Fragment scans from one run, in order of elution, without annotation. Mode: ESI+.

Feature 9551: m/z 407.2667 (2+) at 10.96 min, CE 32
#Mass	Int. [%]
81.0696	37.35
84.0808	70.70
348.2426	43.86
357.2502	72.20
366.2526	47.40
380.2513	100.00
389.1453	57.89
389.2585	84.91
398.2593	57.36
463.3179	39.70

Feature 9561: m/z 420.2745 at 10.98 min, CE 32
#Mass	Int. [%]
119.0729	9.36
132.0813	3.37
165.0787	10.79
205.1100	5.30
219.1624	2.27
221.1407	4.00
274.1807	10.44
320.1858	35.52
402.2625	2.92
420.2724	100.00

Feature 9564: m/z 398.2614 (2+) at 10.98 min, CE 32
#Mass	Int. [%]
84.0810	100.00
348.2448	47.39
357.2495	52.49
366.1667	90.14
371.2470	55.13
380.2538	76.95
384.1778	56.88
389.2534	51.86
461.3017	47.56
463.3179	59.03

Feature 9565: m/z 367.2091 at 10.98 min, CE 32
#Mass	Int. [%]
84.0803	0.93
95.0856	0.51
335.1615	0.91
349.1821	1.46
353.1716	1.50
367.2097	100.00

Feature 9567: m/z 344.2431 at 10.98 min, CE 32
#Mass	Int. [%]
239.1170	36.67
273.1869	47.63
284.1389	100.00
291.1958	50.29
296.9519	22.35
297.8746	39.70
315.8855	44.48
326.1497	74.95
326.2227	31.32
329.8985	24.88

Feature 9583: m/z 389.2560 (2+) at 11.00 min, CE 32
#Mass	Int. [%]
81.0699	34.25
84.0808	64.39
299.1997	71.43
348.2434	49.00
348.7461	30.99
371.1469	39.18
371.2421	45.04
380.2515	58.22
443.2922	37.28
461.3014	100.00

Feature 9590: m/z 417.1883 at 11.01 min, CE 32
#Mass	Int. [%]
62.9816	1.62
75.0891	1.57
81.0690	1.99
84.0800	2.86
302.7916	2.30
355.1875	13.87
357.1979	1.63
373.2026	9.58
399.1896	6.55
417.1916	100.00

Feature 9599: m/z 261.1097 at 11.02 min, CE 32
#Mass	Int. [%]
201.0441	0.63
261.1093	100.00

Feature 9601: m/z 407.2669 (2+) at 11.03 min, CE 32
#Mass	Int. [%]
81.0699	49.71
84.0809	57.72
95.0858	33.85
348.2441	49.61
357.2480	41.99
371.2448	69.85
380.2509	100.00
380.7491	31.67
389.2552	64.09
461.2984	37.51

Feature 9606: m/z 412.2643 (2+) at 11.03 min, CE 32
#Mass	Int. [%]
72.0807	19.78
81.0701	26.83
114.1027	100.00
215.1426	20.48
299.2007	44.09
394.2546	34.55
403.2598	84.52
403.7630	30.18
412.2639	55.86
445.3170	51.90

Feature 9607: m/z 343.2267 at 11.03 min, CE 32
#Mass	Int. [%]
93.0698	18.19
107.0859	13.62
119.0865	19.47
133.1016	14.73
145.1012	16.24
171.1165	16.32
201.1279	16.03
307.2075	19.63
325.2174	73.97
343.2301	100.00

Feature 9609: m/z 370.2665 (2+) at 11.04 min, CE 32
#Mass	Int. [%]
72.0807	57.32
299.1981	54.49
317.2136	34.64
334.2443	100.00
334.7450	33.30
343.2528	46.63
352.2584	43.36
361.2620	27.29
387.2993	32.15
405.3066	72.85

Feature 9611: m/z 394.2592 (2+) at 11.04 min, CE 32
#Mass	Int. [%]
84.0810	3.87
114.1033	3.66
262.1807	3.21
297.1858	3.24
330.2434	12.16
348.2514	6.90
358.2383	3.85
367.2413	3.82
376.2463	14.54
394.2584	100.00

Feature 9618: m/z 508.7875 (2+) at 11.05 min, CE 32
#Mass	Int. [%]
86.0966	27.14
88.0390	11.14
110.0717	12.33
183.1140	9.38
201.1236	100.00
229.1192	14.91
444.2885	19.12
490.2922	40.06
788.4560	27.69
789.4587	10.37

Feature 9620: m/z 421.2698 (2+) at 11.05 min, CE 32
#Mass	Int. [%]
81.0700	17.91
114.1028	59.87
299.2002	16.90
381.2612	17.85
394.2511	16.37
403.2521	100.00
403.7603	20.52
412.2676	45.74
412.7677	19.22
445.3184	18.74

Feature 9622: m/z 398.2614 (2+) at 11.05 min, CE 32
#Mass	Int. [%]
81.0700	79.83
84.0809	81.64
99.0806	44.80
348.2425	73.24
357.2471	88.67
371.2463	60.01
380.2515	100.00
380.7525	38.94
389.2571	56.25
398.2622	57.03

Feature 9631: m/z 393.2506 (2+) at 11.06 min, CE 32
#Mass	Int. [%]
84.0805	55.24
95.0853	27.91
297.1862	38.64
334.2273	33.42
366.2329	78.89
366.7416	25.78
375.2186	100.00
417.2789	25.42
426.2777	29.56
435.2853	58.53

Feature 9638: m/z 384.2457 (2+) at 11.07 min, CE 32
#Mass	Int. [%]
84.0809	89.27
85.0286	61.58
93.0698	50.41
297.1841	48.90
334.2254	59.65
343.2328	58.52
357.2273	80.38
366.2368	67.19
417.2750	48.04
435.2807	100.00

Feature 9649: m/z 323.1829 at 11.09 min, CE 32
#Mass	Int. [%]
72.9370	3.01
179.0019	4.96
190.8737	5.53
197.0129	6.06
208.8835	10.75
218.8685	7.87
220.8830	3.76
295.0853	3.59
308.9406	6.99
323.1838	100.00

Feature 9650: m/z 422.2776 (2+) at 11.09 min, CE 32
#Mass	Int. [%]
114.1028	78.02
207.1256	23.62
248.1655	56.56
276.1954	54.55
322.2015	100.00
376.2843	19.19
403.7630	20.18
404.2674	56.68
412.7680	29.60
413.2750	32.43

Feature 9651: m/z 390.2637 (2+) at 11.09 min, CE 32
#Mass	Int. [%]
81.0700	30.01
84.0808	71.43
299.2031	32.52
340.2464	62.85
340.7460	36.05
349.2493	100.00
349.7522	41.53
358.2509	34.98
372.2505	41.53
381.2582	35.09

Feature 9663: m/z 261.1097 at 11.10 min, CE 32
#Mass	Int. [%]
139.0723	0.67
261.1096	100.00

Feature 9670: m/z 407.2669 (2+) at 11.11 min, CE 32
#Mass	Int. [%]
81.0701	46.44
84.0810	82.91
95.0856	45.48
339.2370	39.33
348.2423	78.22
348.7455	40.36
357.2504	72.27
371.2471	61.18
380.2499	100.00
389.2583	62.74

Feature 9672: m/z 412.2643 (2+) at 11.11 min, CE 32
#Mass	Int. [%]
81.0701	27.27
114.1028	100.00
215.1437	25.59
299.2012	53.66
332.2212	22.13
394.2506	37.77
403.2607	45.53
445.3183	32.18
447.3335	22.61
463.3274	33.94

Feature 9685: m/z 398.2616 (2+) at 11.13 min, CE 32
#Mass	Int. [%]
81.0699	88.00
84.0809	87.33
348.2426	91.65
357.2484	81.00
366.1667	56.05
371.2438	63.82
380.2535	100.00
380.7563	45.15
389.2510	75.77
389.7739	41.77

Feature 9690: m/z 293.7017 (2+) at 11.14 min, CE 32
#Mass	Int. [%]
67.0542	3.75
81.0700	10.01
85.0647	4.30
86.0964	4.71
116.0837	3.70
202.1327	3.67
248.9017	5.58
275.1982	3.84
293.7019	100.00
401.2787	4.26

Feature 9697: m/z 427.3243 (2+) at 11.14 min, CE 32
#Mass	Int. [%]
72.0809	13.28
84.0809	37.11
112.1122	54.69
174.9899	11.46
369.1684	13.48
400.8023	11.35
409.8106	33.03
418.3197	72.22
418.8217	36.30
427.3296	100.00

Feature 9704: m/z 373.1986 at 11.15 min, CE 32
#Mass	Int. [%]
355.1855	3.42
373.1986	100.00

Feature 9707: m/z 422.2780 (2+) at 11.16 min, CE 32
#Mass	Int. [%]
86.0962	8.22
116.0343	13.44
131.0856	16.02
133.1014	11.19
158.0454	11.17
177.0915	8.60
208.1338	9.46
262.1802	14.88
376.2847	100.00
404.2662	9.62

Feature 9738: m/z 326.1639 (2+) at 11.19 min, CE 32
#Mass	Int. [%]
67.0546	22.34
81.0700	26.86
235.1697	21.25
275.1324	33.72
293.1446	19.12
301.1504	26.37
319.1584	91.65
337.1698	43.24
345.1382	82.62
363.1476	100.00

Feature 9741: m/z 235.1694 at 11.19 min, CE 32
#Mass	Int. [%]
93.0700	16.93
99.0808	18.59
105.0701	25.34
119.0859	19.90
121.0652	21.01
133.1013	13.53
147.0804	16.00
175.1481	52.10
217.1604	16.10
235.1731	100.00

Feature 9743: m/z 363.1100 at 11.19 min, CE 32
#Mass	Int. [%]
174.9900	100.00
203.0738	22.39
221.0858	53.08
239.0959	33.69
247.1017	29.52
265.1118	91.85
283.1217	36.72
301.1493	19.92
319.1589	39.94
345.1412	50.83

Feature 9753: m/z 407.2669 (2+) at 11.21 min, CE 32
#Mass	Int. [%]
81.0697	50.93
84.0809	90.48
348.2419	59.33
357.2510	47.68
371.2457	61.57
380.2502	100.00
389.2559	81.93
398.2612	36.62
445.3082	50.98
463.3174	65.87

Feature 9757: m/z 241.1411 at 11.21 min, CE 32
#Mass	Int. [%]
84.9598	6.57
105.0335	8.95
183.9126	41.94
201.9223	13.88
209.1153	100.00
211.0338	4.83
227.0252	6.45
227.9378	10.02
229.0027	11.80
241.1411	88.96

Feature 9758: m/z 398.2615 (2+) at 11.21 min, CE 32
#Mass	Int. [%]
81.0700	57.37
84.0810	90.82
297.1852	55.52
348.2436	80.37
357.2487	54.39
371.2452	89.70
380.2513	100.00
389.2543	46.68
445.3069	84.86
463.3177	86.91

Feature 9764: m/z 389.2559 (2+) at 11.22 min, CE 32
#Mass	Int. [%]
81.0700	51.61
84.0809	100.00
297.1838	52.80
348.2414	92.45
357.1909	96.44
371.1499	61.32
371.2437	81.21
380.2510	88.38
445.3067	92.79
463.3193	67.13

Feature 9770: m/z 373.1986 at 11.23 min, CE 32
#Mass	Int. [%]
355.1873	4.80
373.1984	100.00

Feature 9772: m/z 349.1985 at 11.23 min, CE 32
#Mass	Int. [%]
331.1891	4.12
349.1983	100.00

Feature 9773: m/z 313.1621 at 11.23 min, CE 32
#Mass	Int. [%]
91.0545	1.45
149.0225	0.64
185.1152	1.05
281.0522	1.05
299.0631	3.11
313.1621	100.00

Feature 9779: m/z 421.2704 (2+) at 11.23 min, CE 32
#Mass	Int. [%]
81.0702	16.69
114.1026	100.00
388.2858	21.69
394.2546	16.50
403.2603	55.79
403.7625	33.71
412.2652	43.30
412.7681	29.54
413.2703	21.94
447.3334	47.74

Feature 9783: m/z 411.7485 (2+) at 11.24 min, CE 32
#Mass	Int. [%]
347.1536	49.63
365.1640	100.00
366.1664	19.38
375.7278	12.95
383.1743	52.88
384.7325	30.93
393.7368	21.64
394.2448	13.23
402.7422	15.05
403.2558	16.00

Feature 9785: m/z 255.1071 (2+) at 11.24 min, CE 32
#Mass	Int. [%]
157.1014	40.45
171.1171	79.95
185.0962	70.29
185.1329	47.85
195.1173	42.84
199.1120	100.00
211.1483	65.45
213.1272	41.80
227.1812	89.50
237.1639	88.84

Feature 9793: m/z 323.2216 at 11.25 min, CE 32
#Mass	Int. [%]
119.0856	36.69
131.0857	31.64
133.1012	33.23
171.1161	31.40
217.1959	35.23
227.1803	61.62
245.1909	78.22
273.1849	100.00
291.1952	54.05
305.2118	75.49

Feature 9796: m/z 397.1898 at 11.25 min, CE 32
#Mass	Int. [%]
195.0326	4.05
197.0496	4.33
239.0592	5.56
277.1102	6.91
295.1151	3.99
329.1429	17.13
347.1534	60.94
365.1643	100.00
383.1747	46.12
397.1841	5.61

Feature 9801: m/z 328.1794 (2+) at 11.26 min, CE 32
#Mass	Int. [%]
67.0545	12.32
81.0700	15.01
85.0285	10.17
237.1861	11.66
277.1491	17.22
328.1748	20.17
347.1530	74.56
348.1559	12.40
365.1640	100.00
366.1669	15.64

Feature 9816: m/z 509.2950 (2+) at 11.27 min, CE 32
#Mass	Int. [%]
273.1842	14.72
291.1963	11.74
328.1796	100.00
328.6811	30.03
329.1442	11.38
347.1526	53.86
365.1636	53.32
509.2957	28.76
655.3534	11.93
673.3561	13.39

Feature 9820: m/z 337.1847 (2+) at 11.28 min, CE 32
#Mass	Int. [%]
83.0857	54.35
107.0853	22.53
273.1834	33.74
301.2154	49.63
305.1428	47.90
305.2132	29.27
323.1538	39.04
328.1793	30.22
347.1526	71.29
365.1638	100.00

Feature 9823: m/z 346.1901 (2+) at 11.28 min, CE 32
#Mass	Int. [%]
109.1015	13.22
237.1847	13.60
273.1862	14.89
328.1780	52.59
328.6815	12.99
332.1781	11.59
348.1534	12.63
364.1309	15.42
365.1643	100.00
366.1671	16.88

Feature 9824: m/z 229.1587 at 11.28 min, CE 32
#Mass	Int. [%]
129.0703	10.19
131.0860	20.10
145.0651	100.00
145.1014	21.74
159.1168	17.10
173.0966	9.60
173.1325	14.33
185.1326	9.53
201.1636	9.19
229.1574	89.01

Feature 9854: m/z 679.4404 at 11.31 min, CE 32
#Mass	Int. [%]
333.2034	7.10
351.2141	100.00

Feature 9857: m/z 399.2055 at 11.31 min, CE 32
#Mass	Int. [%]
81.0701	4.94
287.1315	33.63
295.1323	3.98
305.1425	100.00
313.1473	18.84
323.1537	34.24
331.1585	35.07
349.1686	40.34
367.1799	82.10
385.1897	68.61

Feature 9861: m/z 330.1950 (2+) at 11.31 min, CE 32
#Mass	Int. [%]
133.1014	7.11
231.1747	9.70
249.1857	20.30
275.2010	23.40
287.1337	11.14
305.1426	100.00
306.1483	10.85
323.1527	49.49
349.1690	48.34
367.1806	12.95

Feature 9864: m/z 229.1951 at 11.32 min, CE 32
#Mass	Int. [%]
117.0701	4.94
119.0857	3.98
131.0856	13.88
133.1013	4.47
145.1014	14.18
147.1169	5.43
159.1168	12.67
173.1324	14.15
187.1480	6.37
229.1975	100.00

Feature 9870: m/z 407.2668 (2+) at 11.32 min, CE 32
#Mass	Int. [%]
81.0700	100.00
84.0809	84.18
99.0804	49.24
348.2411	56.79
357.2492	62.26
366.2552	35.18
371.2487	47.36
380.2518	97.27
389.2567	73.14
463.3172	52.78

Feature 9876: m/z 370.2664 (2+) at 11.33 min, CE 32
#Mass	Int. [%]
72.0809	50.81
215.1437	36.30
281.1917	28.31
299.2003	68.94
334.2419	43.09
343.2505	100.00
343.7534	32.65
352.2575	71.10
387.2989	54.21
405.3117	92.71

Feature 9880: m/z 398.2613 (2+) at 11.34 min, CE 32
#Mass	Int. [%]
81.0700	54.39
84.0807	74.41
305.1402	38.16
348.2414	50.44
357.2488	56.27
367.1777	42.92
371.2448	58.96
380.2523	100.00
389.2574	52.58
463.3169	44.76

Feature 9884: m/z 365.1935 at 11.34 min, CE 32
#Mass	Int. [%]
174.9918	2.52
218.8708	3.35
277.1511	3.74
293.1100	7.39
303.1306	5.37
321.1308	2.31
329.1429	4.51
336.9344	6.52
347.1524	15.92
365.1935	100.00

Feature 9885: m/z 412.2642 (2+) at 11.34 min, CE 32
#Mass	Int. [%]
81.0698	51.51
114.1027	56.61
222.1858	61.05
240.1958	100.00
258.2072	61.58
384.7339	72.70
385.2426	45.59
393.7385	62.40
394.2416	63.59
403.2545	56.05

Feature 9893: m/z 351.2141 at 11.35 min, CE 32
#Mass	Int. [%]
72.9368	3.54
315.1932	2.62
333.2029	15.50
351.2100	100.00

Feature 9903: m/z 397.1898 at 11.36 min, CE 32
#Mass	Int. [%]
56.9651	13.90
259.1376	10.49
277.1479	15.82
285.1617	10.03
303.1226	65.48
321.1361	42.31
329.1423	22.06
347.1530	24.49
365.1637	66.16
383.1743	100.00

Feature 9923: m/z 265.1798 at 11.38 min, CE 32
#Mass	Int. [%]
91.0542	28.71
105.0701	31.03
131.0856	36.77
187.1484	56.69
201.1640	40.21
205.1587	36.50
219.1741	48.19
229.1586	30.57
247.1694	78.37
265.1785	100.00

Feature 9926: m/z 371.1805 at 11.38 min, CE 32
#Mass	Int. [%]
62.9819	3.63
88.9975	3.61
253.0817	0.77
309.1405	1.07
313.1793	1.01
335.1609	1.89
353.1710	3.44
371.1807	100.00

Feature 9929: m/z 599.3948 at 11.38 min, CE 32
#Mass	Int. [%]
69.0699	57.57
105.0700	73.97
117.0701	71.39
119.0858	58.11
125.0958	56.45
129.0704	60.55
131.0856	88.48
273.1838	60.30
277.1807	100.00
291.1969	63.53

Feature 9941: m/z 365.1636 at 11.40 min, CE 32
#Mass	Int. [%]
56.9651	38.82
174.9903	49.42
223.1022	13.30
259.1378	13.70
277.1492	32.32
303.1210	100.00
311.1340	14.36
321.1374	75.69
329.1430	43.73
347.1546	48.13

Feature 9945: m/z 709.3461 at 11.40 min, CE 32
#Mass	Int. [%]
174.9902	36.77
249.0781	10.73
265.0732	18.01
321.0969	100.00
329.1063	18.63
347.1167	32.86
365.1256	57.03
383.1343	21.89
629.3037	14.25
655.3158	14.54

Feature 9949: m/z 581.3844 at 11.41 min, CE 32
#Mass	Int. [%]
84.0813	63.52
105.0704	62.75
119.0855	68.40
129.0694	54.25
131.0864	77.26
143.0855	73.28
157.0999	63.11
187.1465	53.93
273.1845	100.00
545.3503	58.27

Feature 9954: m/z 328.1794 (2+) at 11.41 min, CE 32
#Mass	Int. [%]
95.0853	23.98
98.9845	26.51
117.0703	24.79
145.1022	23.05
157.1026	22.74
273.1853	60.55
303.1260	100.00
321.1382	71.82
347.1551	71.54
365.1666	25.63

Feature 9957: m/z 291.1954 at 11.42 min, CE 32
#Mass	Int. [%]
105.0702	13.87
133.0648	13.85
147.0806	25.93
203.1076	14.62
213.1634	22.92
231.1749	26.86
245.1901	18.02
247.1693	14.59
273.1849	63.67
291.1979	100.00

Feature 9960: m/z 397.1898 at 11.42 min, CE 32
#Mass	Int. [%]
56.9654	11.94
259.1390	10.46
277.1466	11.59
303.1237	67.24
321.1360	39.55
329.1414	20.54
347.1531	21.51
365.1635	66.46
383.1750	100.00
397.1904	35.94

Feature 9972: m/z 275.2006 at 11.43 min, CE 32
#Mass	Int. [%]
105.0705	7.92
117.0700	10.50
131.0858	24.37
145.1015	18.85
159.1181	11.83
213.1644	8.80
215.1804	17.24
229.1973	14.22
257.1907	16.63
275.2027	100.00

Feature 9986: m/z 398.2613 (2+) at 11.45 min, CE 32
#Mass	Int. [%]
81.0700	100.00
84.0809	47.44
99.0807	68.75
339.2383	30.37
348.2437	41.63
357.2482	38.18
371.2440	35.33
380.2521	50.00
380.7557	17.53
389.2562	18.85

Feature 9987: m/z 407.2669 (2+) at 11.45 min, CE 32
#Mass	Int. [%]
81.0701	100.00
84.0810	47.51
99.0806	68.16
339.2478	24.33
348.2429	48.17
357.2572	30.79
371.2461	48.39
380.2509	67.29
380.7527	26.61
389.2550	30.98

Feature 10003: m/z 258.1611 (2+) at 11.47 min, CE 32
#Mass	Int. [%]
60.0813	24.01
69.0701	21.57
81.0701	30.74
85.0285	100.00
88.0394	51.27
148.5964	56.79
155.6044	37.82
162.6122	40.09
169.6201	45.09
428.2796	30.57

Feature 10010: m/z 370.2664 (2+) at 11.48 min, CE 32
#Mass	Int. [%]
72.0809	49.90
299.2011	66.99
316.2284	40.70
334.2444	65.92
343.2505	82.23
343.7503	34.99
352.2606	60.35
370.2701	40.70
387.3008	100.00
405.3119	66.21

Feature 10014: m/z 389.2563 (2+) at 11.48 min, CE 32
#Mass	Int. [%]
81.0699	83.87
84.0809	45.62
99.0803	54.52
339.2408	27.06
348.2437	42.40
357.1948	100.00
357.7433	19.40
371.1464	55.14
371.2592	24.28
380.2487	42.69

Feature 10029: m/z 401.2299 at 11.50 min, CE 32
#Mass	Int. [%]
72.0806	0.93
81.0698	1.40
84.0808	1.03
95.0854	0.84
99.0795	0.61
100.9510	0.50
382.7614	0.69
383.2138	2.00
391.7621	0.60
401.2303	100.00

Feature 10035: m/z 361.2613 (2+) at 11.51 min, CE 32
#Mass	Int. [%]
72.0811	20.23
119.0857	17.58
147.0795	18.79
179.1433	18.26
325.2159	60.21
334.2456	30.98
343.2299	100.00
343.7537	17.81
352.2583	28.25
405.3119	22.46

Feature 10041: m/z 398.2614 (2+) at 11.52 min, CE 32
#Mass	Int. [%]
81.0700	61.49
83.0858	45.23
84.0808	90.92
330.2101	45.28
339.2184	41.53
371.2450	90.26
380.2521	100.00
380.7557	41.73
389.2571	77.78
389.7591	41.45

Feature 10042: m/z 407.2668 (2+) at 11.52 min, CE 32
#Mass	Int. [%]
81.0700	61.52
84.0810	96.00
330.2089	44.38
357.2486	44.82
362.2411	45.68
371.2453	100.00
371.7475	43.60
380.2521	97.17
380.7490	42.87
389.2557	75.29

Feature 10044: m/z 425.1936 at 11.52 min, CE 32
#Mass	Int. [%]
381.2046	3.73
425.1930	100.00

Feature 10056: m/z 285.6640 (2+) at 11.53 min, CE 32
#Mass	Int. [%]
76.0393	37.26
84.9595	50.20
98.0605	36.57
130.0869	100.00
162.1119	92.14
257.1065	40.70
269.6211	38.23
272.0776	49.54
285.6599	46.73
289.1201	48.41

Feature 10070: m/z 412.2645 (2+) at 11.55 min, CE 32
#Mass	Int. [%]
70.0655	33.40
81.0703	53.80
114.1031	92.40
344.2081	41.23
353.2143	59.26
385.2519	59.47
394.2565	100.00
394.7570	38.76
403.2612	81.48
403.7639	44.02

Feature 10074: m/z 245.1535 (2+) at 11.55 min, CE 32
#Mass	Int. [%]
57.0702	28.42
58.9953	33.13
85.0286	100.00
86.9901	53.61
105.0008	36.96
183.9123	57.08
217.9562	33.25
298.2006	25.59
312.2176	34.50
368.2800	78.96

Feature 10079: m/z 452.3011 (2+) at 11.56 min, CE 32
#Mass	Int. [%]
72.0808	20.54
81.0702	4.55
118.0867	4.83
144.1027	4.61
161.1335	4.61
170.0812	16.32
217.1221	11.01
263.2006	13.37
416.2808	13.81
434.2900	100.00

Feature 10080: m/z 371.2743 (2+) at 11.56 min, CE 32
#Mass	Int. [%]
81.0694	41.26
301.1416	58.51
307.2021	48.50
325.2105	49.91
335.2460	98.82
335.7536	53.71
344.2581	84.23
353.2083	100.00
387.2922	40.61
389.1616	53.53

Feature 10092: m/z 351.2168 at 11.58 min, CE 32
#Mass	Int. [%]
81.0698	14.49
93.0701	15.25
111.0805	13.99
213.1281	17.76
279.1732	21.77
297.1843	63.28
315.1962	86.13
322.9466	13.85
333.2070	62.65
351.2216	100.00

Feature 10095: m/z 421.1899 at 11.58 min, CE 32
#Mass	Int. [%]
183.0331	7.46
239.0591	6.64
245.0851	6.27
265.0741	9.44
283.0815	5.73
301.1481	15.11
353.1417	8.66
371.1532	49.95
389.1634	100.00
407.1736	14.47

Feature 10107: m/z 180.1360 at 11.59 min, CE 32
#Mass	Int. [%]
69.9341	3.96
84.9598	100.00
87.9446	4.38
88.9532	5.04
100.9521	9.22
102.9688	7.09
116.9864	15.09
117.9547	4.45
145.9676	4.91
180.1377	22.24

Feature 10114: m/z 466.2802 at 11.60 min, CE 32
#Mass	Int. [%]
95.0859	17.56
132.1026	11.96
133.0318	12.36
217.1228	24.29
240.1047	21.65
322.2045	12.25
404.2794	32.59
422.2904	100.00
434.2882	16.67
448.2695	17.51

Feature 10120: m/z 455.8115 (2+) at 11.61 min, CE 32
#Mass	Int. [%]
84.0807	26.17
343.1356	100.00
344.1397	22.38
361.1471	14.11
423.0870	35.38
441.0950	25.37
446.8021	22.72
447.2979	16.16
455.8104	67.97
463.3170	13.22

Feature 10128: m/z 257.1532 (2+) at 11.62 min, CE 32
#Mass	Int. [%]
69.0702	23.60
81.0701	28.27
85.0286	100.00
88.0394	41.28
95.0856	30.79
147.5887	51.17
154.5967	47.83
161.6046	39.21
162.1125	91.60
168.6123	41.36

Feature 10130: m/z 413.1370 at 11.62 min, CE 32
#Mass	Int. [%]
72.0811	3.17
81.0693	1.31
114.1030	3.65
142.9387	100.00
301.1392	3.05
321.1747	2.10
381.1417	1.42
395.2204	1.62
399.1524	1.52
404.2842	1.37

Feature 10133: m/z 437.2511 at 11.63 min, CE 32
#Mass	Int. [%]
81.0695	0.63
84.0805	1.15
279.1193	1.60
387.1236	1.30
391.1776	0.96
405.1335	0.74
419.2444	2.03
427.7757	0.95
428.2796	0.96
437.2498	100.00

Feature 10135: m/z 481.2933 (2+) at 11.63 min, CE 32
#Mass	Int. [%]
84.0809	19.25
107.0492	31.17
119.0490	21.75
123.0443	45.48
147.0437	27.68
165.0545	34.97
463.2845	47.00
463.7854	18.29
472.2881	100.00
472.7890	65.82

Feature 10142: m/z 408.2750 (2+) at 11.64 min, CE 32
#Mass	Int. [%]
81.0699	73.19
84.0808	55.42
99.0803	50.49
340.2465	60.99
349.2529	53.47
349.7510	28.25
358.2571	49.15
372.2497	33.33
381.2591	26.27
394.1078	100.00

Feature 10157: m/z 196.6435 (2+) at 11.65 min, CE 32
#Mass	Int. [%]
55.9348	8.29
71.9293	10.86
72.9373	14.03
89.9399	21.00
105.9350	75.34
117.9347	34.74
131.9499	38.53
132.9581	10.82
149.9612	100.00
163.9770	14.83

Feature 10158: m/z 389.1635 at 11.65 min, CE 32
#Mass	Int. [%]
81.0697	13.87
165.0238	11.85
183.0327	16.07
265.0739	12.65
273.0769	11.49
291.0873	15.01
301.1389	12.29
353.1377	15.23
357.2014	55.05
371.1494	100.00

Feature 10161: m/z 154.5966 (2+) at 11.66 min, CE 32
#Mass	Int. [%]
89.9065	9.53
90.9034	35.13
95.0084	14.45
106.9437	12.13
108.9594	13.09
113.0191	100.00
122.9296	39.14
123.0034	19.54
140.9403	23.49
141.0137	56.25

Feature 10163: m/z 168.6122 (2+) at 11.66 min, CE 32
#Mass	Int. [%]
76.9333	13.67
90.9486	24.23
93.9356	29.91
102.9478	10.27
106.9435	86.43
108.9593	100.00
122.9386	10.45
134.9385	9.14
136.9539	16.16
154.9646	15.62

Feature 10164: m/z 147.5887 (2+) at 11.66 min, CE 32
#Mass	Int. [%]
84.0807	15.93
85.0286	14.81
91.0544	45.70
102.0922	11.83
105.0701	100.00
119.0854	33.31
129.0702	19.94
132.9585	13.65
133.0650	26.80
162.1115	32.82

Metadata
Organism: Homo sapiens
Acquired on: Thermo Q Exactive HF-X Orbitrap
Preparation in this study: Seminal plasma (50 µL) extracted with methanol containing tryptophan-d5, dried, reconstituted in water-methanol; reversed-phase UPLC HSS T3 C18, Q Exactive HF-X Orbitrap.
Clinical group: low semen quality
Material: seminal plasma
Birth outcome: Live birth
Run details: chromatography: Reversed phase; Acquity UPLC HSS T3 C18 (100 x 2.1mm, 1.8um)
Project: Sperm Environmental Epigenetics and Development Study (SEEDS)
